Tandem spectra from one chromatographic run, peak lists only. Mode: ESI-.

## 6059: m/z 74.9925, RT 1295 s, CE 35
Ion m/z|int
74.9925|100

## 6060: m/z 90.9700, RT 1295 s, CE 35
Ion m/z|int
50.0024|12
54.9931|1
55.8934|1
57.0671|1
59.9661|1
64.0180|2
74.9895|11
76.0201|1
90.9701|100

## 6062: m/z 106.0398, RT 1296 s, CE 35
Ion m/z|int
64.0181|11
65.0133|15
79.0290|1
106.0399|100

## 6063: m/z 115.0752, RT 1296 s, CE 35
Ion m/z|int
59.0126|4
64.0181|7
71.0126|5
71.0489|18
73.0394|28
74.9925|41
81.1039|4
89.0134|10
96.0815|4
115.0753|100

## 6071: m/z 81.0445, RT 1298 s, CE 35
Ion m/z|int
58.9257|1
60.0630|1
64.0181|5
65.0133|17
68.8840|1
76.0409|1
81.0446|100

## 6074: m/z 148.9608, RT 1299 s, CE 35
Ion m/z|int
74.9926|60
106.0398|5
148.9609|100

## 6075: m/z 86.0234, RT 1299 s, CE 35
Ion m/z|int
58.0287|4
68.0130|4
76.0140|2
86.0235|100

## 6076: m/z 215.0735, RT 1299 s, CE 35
Ion m/z|int
65.9570|11
66.9648|20
93.0527|4
142.9964|4
143.9997|4
144.0081|5
147.0998|9
148.9609|13
149.1156|14
215.0736|100

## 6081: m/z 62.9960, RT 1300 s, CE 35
Ion m/z|int
60.9919|1
62.9961|100

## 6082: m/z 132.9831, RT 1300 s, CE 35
Ion m/z|int
64.0180|1
65.0133|2
74.9925|8
82.0398|1
91.0289|3
93.0001|2
106.0286|1
106.0399|3
132.9832|100

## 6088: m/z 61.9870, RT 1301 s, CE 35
Ion m/z|int
60.9919|1
61.9872|100
61.9952|55

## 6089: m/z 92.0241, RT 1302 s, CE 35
Ion m/z|int
50.0024|6
65.0133|100
92.0241|59

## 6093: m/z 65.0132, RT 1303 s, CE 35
Ion m/z|int
64.0055|2
65.0133|100

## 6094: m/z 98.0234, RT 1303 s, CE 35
Ion m/z|int
59.0350|2
66.0085|4
70.0285|4
80.0130|2
80.0241|4
98.0235|100

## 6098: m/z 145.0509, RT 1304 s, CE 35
Ion m/z|int
64.0180|7
65.0133|7
77.0133|11
118.0399|100
145.0509|40

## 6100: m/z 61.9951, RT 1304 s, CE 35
Ion m/z|int
60.9919|1
61.9871|100
61.9952|53

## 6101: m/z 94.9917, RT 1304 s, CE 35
Ion m/z|int
76.9688|78
94.9917|100

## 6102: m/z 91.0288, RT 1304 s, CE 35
Ion m/z|int
50.0024|19
59.9661|4
64.0180|5
65.0132|3
74.9895|28
75.9610|2
91.0289|100

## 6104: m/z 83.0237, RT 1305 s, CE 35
Ion m/z|int
65.0133|2
65.9973|1
83.0239|100

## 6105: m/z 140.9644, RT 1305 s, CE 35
Ion m/z|int
63.9612|6
74.9925|100
99.0551|4

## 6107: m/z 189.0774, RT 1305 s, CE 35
Ion m/z|int
74.9926|21
90.9701|40
106.0397|19
108.0553|18
132.9834|39
149.0459|17
150.9582|39
164.0456|17
164.9386|100
172.9637|18

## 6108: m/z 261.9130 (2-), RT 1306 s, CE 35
Ion m/z|int
74.9925|33
235.9334|32
236.4335|19
244.9384|27
248.9227|23
257.9285|100
258.4296|35
261.9130|83
270.9185|45
271.4186|18

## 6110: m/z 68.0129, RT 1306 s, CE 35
Ion m/z|int
50.0024|37
65.9973|3
68.0129|100

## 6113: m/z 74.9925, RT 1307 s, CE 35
Ion m/z|int
74.9925|100

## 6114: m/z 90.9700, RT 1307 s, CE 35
Ion m/z|int
50.0024|13
51.0402|1
64.0054|1
64.0180|2
74.9895|11
90.9701|100

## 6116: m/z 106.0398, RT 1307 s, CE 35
Ion m/z|int
64.0180|12
65.0133|16
106.0399|100

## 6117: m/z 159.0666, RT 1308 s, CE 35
Ion m/z|int
65.0133|53
74.9925|49
78.9176|80
91.0288|12
93.0527|13
106.0398|100
118.0398|27
119.0477|18
132.0556|53
159.0667|72

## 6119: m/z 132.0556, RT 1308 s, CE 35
Ion m/z|int
50.0024|4
64.0181|7
65.0132|14
67.0289|71
74.9926|14
81.0445|21
90.0164|4
91.0289|100
105.0446|33
132.0556|93

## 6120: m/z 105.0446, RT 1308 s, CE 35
Ion m/z|int
64.0180|29
65.0132|6
76.9901|1
78.0336|3
105.0446|100

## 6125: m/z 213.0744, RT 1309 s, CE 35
Ion m/z|int
63.9612|11
64.9690|22
92.0494|3
93.0527|3
136.0428|3
141.0005|3
142.0042|5
147.0999|7
149.1155|13
213.0780|100

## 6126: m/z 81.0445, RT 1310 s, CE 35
Ion m/z|int
50.9608|1
64.0180|5
65.0133|16
67.0905|1
78.0662|1
81.0446|100

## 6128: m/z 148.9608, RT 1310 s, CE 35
Ion m/z|int
74.9926|58
106.0399|4
148.9609|100

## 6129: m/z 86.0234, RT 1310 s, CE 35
Ion m/z|int
68.0130|4
80.1158|3
86.0235|100

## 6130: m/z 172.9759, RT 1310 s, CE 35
Ion m/z|int
65.0133|11
74.9925|53
90.9702|10
91.0288|7
119.0239|11
132.0557|13
132.9832|100
146.0350|14
154.9588|46
172.9760|94

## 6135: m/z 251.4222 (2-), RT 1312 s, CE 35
Ion m/z|int
216.4370|41
224.9424|37
225.4431|58
225.4541|28
225.9416|40
237.9324|30
238.9313|51
268.9650|100
269.9660|43
276.9426|57

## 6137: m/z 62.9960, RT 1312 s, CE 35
Ion m/z|int
60.9919|1
62.9961|100

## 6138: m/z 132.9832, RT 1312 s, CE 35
Ion m/z|int
64.0180|1
65.0132|3
67.0289|1
74.9925|8
82.0397|1
91.0289|3
92.0240|1
93.0001|2
106.0398|4
132.9832|100

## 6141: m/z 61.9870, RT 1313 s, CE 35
Ion m/z|int
60.9919|1
61.9871|100
61.9952|55

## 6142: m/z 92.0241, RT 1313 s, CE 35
Ion m/z|int
50.0024|8
65.0133|100
92.0241|67

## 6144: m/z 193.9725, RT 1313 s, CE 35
Ion m/z|int
61.9871|2
65.0132|2
83.0241|2
136.9388|1
138.0353|1
155.9858|2
181.2296|2
191.9750|2
193.9725|100

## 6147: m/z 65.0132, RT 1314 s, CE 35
Ion m/z|int
64.0055|3
65.0133|100

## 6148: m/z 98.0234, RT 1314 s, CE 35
Ion m/z|int
66.0085|4
68.0130|2
70.0286|4
80.0129|3
80.0241|5
96.1267|1
98.0235|100

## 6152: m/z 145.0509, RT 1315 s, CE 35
Ion m/z|int
64.0181|5
65.0132|5
77.0133|10
91.0291|3
105.0320|5
118.0400|100
145.0511|39

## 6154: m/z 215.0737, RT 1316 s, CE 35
Ion m/z|int
65.9570|10
66.9648|23
93.0527|4
142.9963|4
143.9998|4
144.0080|4
147.0999|9
148.9609|14
149.1154|13
215.0735|100

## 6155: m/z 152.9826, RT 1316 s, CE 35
Ion m/z|int
68.0129|1
74.9925|3
78.9577|1
82.0285|2
94.9918|1
111.0186|1
111.0551|1
134.9596|2
134.9718|1
152.9826|100

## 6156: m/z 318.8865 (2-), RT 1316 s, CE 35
Ion m/z|int
244.9331|50
257.9228|34
266.9271|40
266.9408|100
271.4130|29
279.9170|73
292.9070|53
292.9203|52
305.8966|38
310.9305|31

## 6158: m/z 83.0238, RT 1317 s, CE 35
Ion m/z|int
65.0133|2
65.9973|1
83.0239|100

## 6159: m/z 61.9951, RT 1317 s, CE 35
Ion m/z|int
60.9919|1
61.9872|100
61.9952|54

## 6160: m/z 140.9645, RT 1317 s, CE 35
Ion m/z|int
63.9613|5
74.9926|100

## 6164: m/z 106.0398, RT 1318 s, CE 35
Ion m/z|int
64.0180|11
64.9440|1
64.9756|1
65.0133|15
65.8870|1
79.0289|1
106.0398|100

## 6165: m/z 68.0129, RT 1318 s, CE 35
Ion m/z|int
50.0024|36
65.9973|3
68.0129|100

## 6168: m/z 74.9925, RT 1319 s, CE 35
Ion m/z|int
74.9925|100

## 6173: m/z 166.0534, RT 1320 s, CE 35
Ion m/z|int
74.9926|7
79.9561|49
81.0446|12
82.0398|12
97.0396|15
109.0395|10
123.0555|6
124.0506|27
139.0504|8
166.0537|100

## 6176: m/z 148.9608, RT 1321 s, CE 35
Ion m/z|int
74.9925|59
106.0399|5
122.0348|2
148.9608|100

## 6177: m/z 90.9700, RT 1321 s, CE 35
Ion m/z|int
50.0024|9
58.9143|1
64.0180|2
74.9896|12
90.9701|100

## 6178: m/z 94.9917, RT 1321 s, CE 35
Ion m/z|int
76.9688|82
94.9918|100

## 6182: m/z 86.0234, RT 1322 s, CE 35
Ion m/z|int
55.9636|3
58.0284|4
77.8793|3
86.0235|100

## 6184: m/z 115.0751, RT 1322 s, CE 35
Ion m/z|int
58.0287|5
59.0126|6
71.0126|6
71.0490|22
73.0395|41
74.9925|57
89.0132|13
115.0753|100

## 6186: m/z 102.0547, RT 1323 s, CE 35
Ion m/z|int
55.0822|11
72.9466|10
73.0283|73
74.9926|16
100.0390|27
102.0548|100

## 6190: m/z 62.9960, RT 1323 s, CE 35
Ion m/z|int
62.9961|100

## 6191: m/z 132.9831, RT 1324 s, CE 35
Ion m/z|int
65.0133|2
67.0288|1
74.9925|8
82.0399|1
91.0289|2
92.0241|1
93.0000|1
106.0398|2
132.9833|100

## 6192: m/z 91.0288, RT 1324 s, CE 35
Ion m/z|int
50.0024|26
64.0181|4
65.0133|2
74.9895|16
91.0289|100

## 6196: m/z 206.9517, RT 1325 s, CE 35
Ion m/z|int
74.9925|1
132.9832|7
188.9412|1
194.9589|1
206.9518|100

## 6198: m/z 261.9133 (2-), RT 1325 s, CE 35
Ion m/z|int
74.9926|28
235.9330|41
244.9395|35
245.4399|18
248.9238|20
257.9288|100
258.4290|41
261.9134|79
270.9182|48
271.4189|26

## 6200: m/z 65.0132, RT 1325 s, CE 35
Ion m/z|int
64.0054|2
65.0133|100

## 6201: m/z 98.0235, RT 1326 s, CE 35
Ion m/z|int
51.0790|2
66.0085|6
68.0129|2
70.0285|5
71.0128|1
76.0243|2
76.0866|2
80.0242|3
98.0235|100

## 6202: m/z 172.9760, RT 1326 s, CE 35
Ion m/z|int
65.0133|10
74.9926|44
90.9701|9
106.0399|5
119.0239|8
132.0556|15
132.9833|100
146.0350|15
154.9589|42
172.9761|85

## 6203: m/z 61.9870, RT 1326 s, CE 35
Ion m/z|int
60.9919|1
61.9872|100
61.9952|53

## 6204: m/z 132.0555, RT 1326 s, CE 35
Ion m/z|int
50.0024|4
64.0180|8
65.0133|17
67.0289|71
74.9926|19
81.0446|21
91.0289|100
105.0446|38
106.0398|3
132.0557|89

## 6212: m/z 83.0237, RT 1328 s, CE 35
Ion m/z|int
65.0132|2
68.0004|1
83.0238|100

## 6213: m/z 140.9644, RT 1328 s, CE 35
Ion m/z|int
63.9612|5
74.9925|100

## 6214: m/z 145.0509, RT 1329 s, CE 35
Ion m/z|int
64.0180|6
65.0133|7
77.0132|9
100.9246|3
104.0244|3
118.0399|100
145.0510|42

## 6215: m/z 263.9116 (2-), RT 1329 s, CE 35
Ion m/z|int
215.9369|70
224.9423|90
225.4430|37
237.9323|100
238.4328|42
250.9222|82
251.4223|34
259.4279|29
259.9260|51
263.9116|28

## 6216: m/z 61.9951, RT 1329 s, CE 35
Ion m/z|int
60.9919|1
61.9871|100
61.9952|55

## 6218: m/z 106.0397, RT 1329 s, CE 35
Ion m/z|int
64.0180|12
65.0133|15
65.0480|1
65.0839|1
86.0434|1
91.9489|1
106.0399|100

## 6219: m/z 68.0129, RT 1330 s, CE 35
Ion m/z|int
50.0024|36
65.9973|3
68.0130|100

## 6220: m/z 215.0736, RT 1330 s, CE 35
Ion m/z|int
65.9570|10
66.9648|19
93.0527|4
144.0000|5
144.0078|4
147.0999|8
148.9609|14
149.1154|12
174.9402|3
215.0736|100

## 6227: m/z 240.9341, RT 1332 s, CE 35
Ion m/z|int
65.0134|24
74.9927|100
134.9809|13
157.0513|15
174.9738|64
194.9589|11
200.9532|13
214.0735|30
227.9447|24
240.9350|20

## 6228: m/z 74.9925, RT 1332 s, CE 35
Ion m/z|int
74.9926|100

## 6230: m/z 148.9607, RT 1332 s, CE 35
Ion m/z|int
74.9925|57
75.9933|2
106.0398|5
148.9609|100

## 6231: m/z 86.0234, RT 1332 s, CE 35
Ion m/z|int
59.0127|4
68.0130|3
75.9602|3
76.0318|3
86.0235|100

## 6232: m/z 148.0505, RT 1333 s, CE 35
Ion m/z|int
65.0133|18
65.9973|11
67.0290|6
74.9926|100
92.0493|7
105.0447|8
106.0398|22
121.0396|9
146.0966|5
148.0508|62

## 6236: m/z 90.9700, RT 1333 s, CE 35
Ion m/z|int
50.0024|12
59.9661|1
64.0054|1
64.0180|3
65.0134|1
66.9491|1
74.9895|10
75.9609|1
87.0026|1
90.9701|100

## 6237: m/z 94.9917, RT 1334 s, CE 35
Ion m/z|int
76.9688|83
94.9918|100

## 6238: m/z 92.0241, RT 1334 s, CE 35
Ion m/z|int
50.0024|6
65.0133|100
92.0242|62

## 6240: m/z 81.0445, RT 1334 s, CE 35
Ion m/z|int
53.0490|1
64.0181|5
65.0133|17
78.9577|1
81.0445|100

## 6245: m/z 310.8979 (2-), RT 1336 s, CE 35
Ion m/z|int
236.9439|75
245.9493|40
249.9332|100
250.4348|36
271.9283|77
272.4287|60
284.9182|62
288.9085|39
293.9238|39
294.4235|39

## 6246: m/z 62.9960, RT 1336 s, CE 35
Ion m/z|int
62.9961|100

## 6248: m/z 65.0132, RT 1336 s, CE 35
Ion m/z|int
64.0055|2
65.0133|100

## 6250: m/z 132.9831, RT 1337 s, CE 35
Ion m/z|int
64.0180|1
65.0132|2
67.0288|1
74.9926|8
82.0396|1
91.0288|2
92.0323|1
93.0000|2
106.0398|2
132.9832|100

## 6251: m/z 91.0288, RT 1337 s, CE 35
Ion m/z|int
50.0024|25
59.9660|1
64.0180|4
65.0133|2
70.0316|1
73.0754|1
73.0861|1
74.9895|16
82.1064|1
91.0289|100

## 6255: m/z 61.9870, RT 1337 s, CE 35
Ion m/z|int
60.9919|1
61.9872|100
61.9952|54

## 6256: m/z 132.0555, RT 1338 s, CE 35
Ion m/z|int
50.0024|3
64.0180|6
65.0133|16
67.0289|67
74.9926|12
77.0132|5
81.0446|19
91.0289|100
105.0446|30
132.0556|93

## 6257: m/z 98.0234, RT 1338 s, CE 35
Ion m/z|int
52.0795|2
66.0085|4
70.0286|3
80.0129|3
80.0242|3
98.0235|100

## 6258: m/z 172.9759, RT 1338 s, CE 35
Ion m/z|int
65.0133|10
74.9926|51
90.9702|10
119.0240|8
132.0556|14
132.9833|100
146.0351|19
154.9476|6
154.9589|38
172.9760|89

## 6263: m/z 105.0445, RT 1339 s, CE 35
Ion m/z|int
64.0180|24
65.0133|6
72.9408|1
76.9901|1
78.0337|2
105.0446|100

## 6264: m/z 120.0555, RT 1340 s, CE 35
Ion m/z|int
65.0133|4
65.9973|2
79.0289|3
93.0082|3
93.0447|1
94.9918|11
105.0321|1
109.0006|1
120.0556|100

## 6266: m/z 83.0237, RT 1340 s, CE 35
Ion m/z|int
65.0133|2
65.9974|1
83.0238|100

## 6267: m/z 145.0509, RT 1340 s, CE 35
Ion m/z|int
64.0180|6
65.0133|8
77.0132|14
91.0288|4
104.0240|3
105.0320|6
118.0399|100
145.0510|45

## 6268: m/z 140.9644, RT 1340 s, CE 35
Ion m/z|int
63.9612|6
74.9925|100
99.0551|3

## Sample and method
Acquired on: Q Exactive
This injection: method: HILIC negative mode DDA; setting: Puget Sound seawater, 8 m depth, summer; time: 0 hours; dose: 90 nM; latitude and longitude as deposited: 48.15 N, 123.01 W; material: marine particulate matter on filter; treatment: 13C7,15N-labelled homarine
Data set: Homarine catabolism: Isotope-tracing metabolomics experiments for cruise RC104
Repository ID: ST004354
